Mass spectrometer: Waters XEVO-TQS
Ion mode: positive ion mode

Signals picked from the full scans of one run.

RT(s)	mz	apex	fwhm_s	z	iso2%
247	513.737	3.8e7	17	-	-
247	686.499	3.5e7	7	-	-
251	609.369	3.6e7	6	-	-
256	147.756	1.3e8	10	-	-
256	147.884	1.3e8	10	-	-
256	147.820	1.3e8	10	-	-
256	148.268	1.3e8	10	-	-
256	148.204	1.3e8	10	-	-
256	148.140	1.3e8	10	-	-
256	147.948	1.3e8	10	-	-
256	148.076	1.3e8	10	-	-
256	148.012	1.3e8	10	-	-
256	147.692	1.3e8	9	-	-
256	148.332	1.3e8	10	-	-
256	147.628	1.2e8	9	-	-
256	147.564	1.1e8	9	-	-
256	148.396	9.8e7	9	-	-
256	148.460	5.4e7	6	-	-
261	760.427	3.2e7	34	-	-
261	734.184	3.1e7	11	-	-
265	834.226	3.1e7	25	-	-
269	734.120	3.5e7	49	-	-
271	513.737	3.5e7	23	-	-
271	686.755	2.7e7	10	-	-
273	240.394	3.4e7	214	-	-
275	686.627	3.1e7	11	-	-
276	686.563	2.9e7	10	-	-
277	239.946	3.2e7	21	-	-
279	609.369	3.1e7	9	-	-
282	757.355	3.2e7	17	-	-
285	459.775	3.2e7	24	-	-
289	103.836	1.3e8	18	-	-
289	103.900	1.3e8	19	-	-
289	104.028	1.3e8	19	-	-
289	104.092	1.3e8	19	-	-
289	104.156	1.3e8	19	-	-
289	104.220	1.3e8	19	-	-
289	104.284	1.3e8	19	-	-
289	103.964	1.3e8	19	-	-
290	104.348	1.3e8	17	-	-
290	103.708	1.3e8	16	-	-
290	103.772	1.3e8	18	-	-
292	103.644	1.3e8	16	-	-
292	104.412	1.3e8	15	-	-
292	103.580	1.1e8	13	-	-
292	104.476	7.9e7	14	-	-
300	714.982	3.1e7	75	-	-
301	834.226	3.1e7	11	-	-
301	609.369	3.0e7	15	-	-
307	239.946	3.2e7	16	-	-
307	612.377	3.1e7	33	-	-
308	240.010	3.4e7	167	-	-
312	714.726	2.7e7	13	-	-
321	609.369	3.3e7	11	-	-
321	834.226	3.2e7	38	-	-
321	686.627	2.8e7	29	-	-
322	734.184	3.0e7	25	-	-
322	694.500	3.0e7	33	-	-
323	327.330	2.8e7	9	-	-
324	612.441	2.6e7	13	-	-
325	686.691	3.0e7	7	-	-
327	240.458	3.0e7	33	-	-
330	326.433	2.9e7	39	-	-
332	515.850	3.2e7	153	-	-
332	459.775	3.0e7	64	-	-
337	686.563	3.1e7	26	-	-
345	326.433	3.0e7	38	-	-
346	686.755	2.7e7	6	-	-
347	714.854	2.9e7	21	-	-
349	734.120	3.5e7	110	-	-
351	709.221	3.1e7	7	-	-
353	239.946	3.0e7	29	-	-
353	760.555	2.8e7	13	-	-
356	757.355	3.1e7	99	-	-
357	715.046	3.0e7	59	-	-
357	714.662	2.8e7	11	-	-
362	686.691	3.2e7	8	-	-
364	714.854	3.2e7	31	-	-
368	834.290	2.9e7	41	-	-
369	686.563	3.0e7	18	-	-
370	535.885	2.7e7	11	-	-
371	686.755	2.7e7	8	-	-
373	714.726	3.1e7	10	-	-
373	694.500	3.0e7	34	-	-
376	612.377	2.9e7	19	-	-
380	715.046	2.8e7	7	-	-
381	714.790	3.1e7	51	-	-
381	714.982	2.8e7	13	-	-
384	239.946	3.2e7	48	-	-
385	686.819	2.8e7	9	-	-
387	760.555	2.7e7	21	-	-
388	760.683	2.8e7	10	-	-
389	709.221	3.3e7	18	-	-
392	326.433	3.0e7	26	-	-
394	834.354	2.9e7	14	-	-
397	612.377	3.0e7	29	-	-
397	694.500	3.0e7	30	-	-
397	714.982	2.7e7	17	-	-
399	714.598	2.6e7	10	-	-
400	834.290	2.8e7	19	-	-
402	714.790	2.9e7	10	-	-
404	686.563	3.2e7	59	-	-
405	734.184	3.4e7	17	-	-
405	760.555	2.8e7	10	-	-
409	240.458	2.9e7	10	-	-
409	714.662	2.7e7	11	-	-
410	757.355	2.8e7	7	-	-
415	459.775	3.1e7	43	-	-
421	125.988	5.7e7	26	-	-
421	126.052	5.6e7	27	-	-
421	126.180	5.6e7	25	-	-
421	125.796	5.2e7	23	-	-
421	240.458	3.1e7	24	-	-
423	125.860	5.2e7	25	-	-
423	125.476	3.1e7	8	-	-
423	515.850	3.0e7	6	-	-
424	125.924	5.9e7	25	-	-
424	126.116	5.7e7	24	-	-
424	125.732	5.3e7	23	-	-
424	125.604	4.9e7	21	-	-
424	125.668	4.8e7	21	-	-
425	126.244	4.1e7	17	-	-
427	125.540	3.7e7	16	-	-
437	327.330	2.8e7	11	-	-
441	760.811	2.8e7	8	-	-
442	694.500	2.9e7	10	-	-
445	757.355	3.5e7	39	-	-
445	686.627	2.9e7	13	-	-
449	239.946	3.1e7	30	-	-
449	686.819	2.7e7	15	-	-
450	609.369	3.2e7	185	-	-
450	760.683	2.6e7	6	-	-
452	714.918	2.9e7	26	-	-
452	535.885	2.6e7	10	-	-
455	760.747	2.7e7	7	-	-
458	459.775	3.3e7	120	-	-
458	612.377	2.9e7	18	-	-
459	714.982	2.7e7	9	-	-
461	760.491	3.0e7	47	-	-
461	240.458	2.9e7	32	-	-
464	240.010	3.2e7	95	-	-
465	714.854	2.8e7	9	-	-
467	686.627	2.8e7	13	-	-
468	535.949	2.7e7	15	-	-
469	686.691	2.7e7	23	-	-
477	239.818	2.6e7	8	-	-
479	834.226	3.2e7	94	-	-
480	694.500	3.4e7	26	-	-
480	686.627	2.7e7	17	-	-
480	687.075	2.5e7	6	-	-
481	714.726	2.7e7	6	-	-
488	327.330	2.7e7	15	-	-
489	326.433	3.2e7	82	-	-
489	686.819	2.8e7	15	-	-
490	834.290	2.8e7	47	-	-
491	714.854	2.9e7	22	-	-
491	239.882	2.7e7	8	-	-
493	686.755	2.8e7	8	-	-
495	686.691	2.9e7	7	-	-
496	240.458	2.9e7	8	-	-
500	734.184	3.1e7	18	-	-
500	714.790	2.7e7	38	-	-
504	686.947	2.8e7	5	-	-
510	239.946	3.0e7	39	-	-
512	757.355	3.1e7	79	-	-
515	612.377	3.1e7	34	-	-
515	709.221	3.0e7	6	-	-
520	714.918	2.9e7	31	-	-
520	760.491	2.9e7	9	-	-
520	714.982	2.8e7	10	-	-
523	240.458	2.8e7	25	-	-
526	686.755	2.8e7	11	-	-
528	694.500	2.9e7	18	-	-
533	714.982	2.7e7	15	-	-
536	714.726	3.0e7	49	-	-
537	686.691	2.8e7	21	-	-
538	715.046	2.9e7	15	-	-
545	714.854	3.0e7	35	-	-
545	327.330	2.9e7	13	-	-
547	760.555	2.8e7	35	-	-
550	714.790	2.9e7	37	-	-
552	612.377	2.9e7	17	-	-
554	326.433	3.1e7	75	-	-
556	715.046	2.8e7	10	-	-
558	686.627	2.8e7	19	-	-
558	327.330	2.8e7	7	-	-
560	612.377	2.7e7	9	-	-
561	459.775	3.1e7	14	-	-
566	834.290	2.8e7	32	-	-
568	734.184	3.2e7	11	-	-
568	686.627	2.8e7	8	-	-
569	240.458	3.1e7	40	-	-
569	834.354	2.9e7	8	-	-
572	760.747	2.6e7	16	-	-
577	714.790	2.5e7	8	-	-
578	714.918	2.8e7	19	-	-
578	686.819	2.6e7	10	-	-
579	760.747	2.8e7	7	-	-
586	757.355	2.8e7	24	-	-
587	612.377	3.0e7	16	-	-
587	686.947	2.7e7	9	-	-
588	760.939	2.6e7	11	-	-
592	709.221	3.1e7	16	-	-
592	686.691	3.0e7	7	-	-
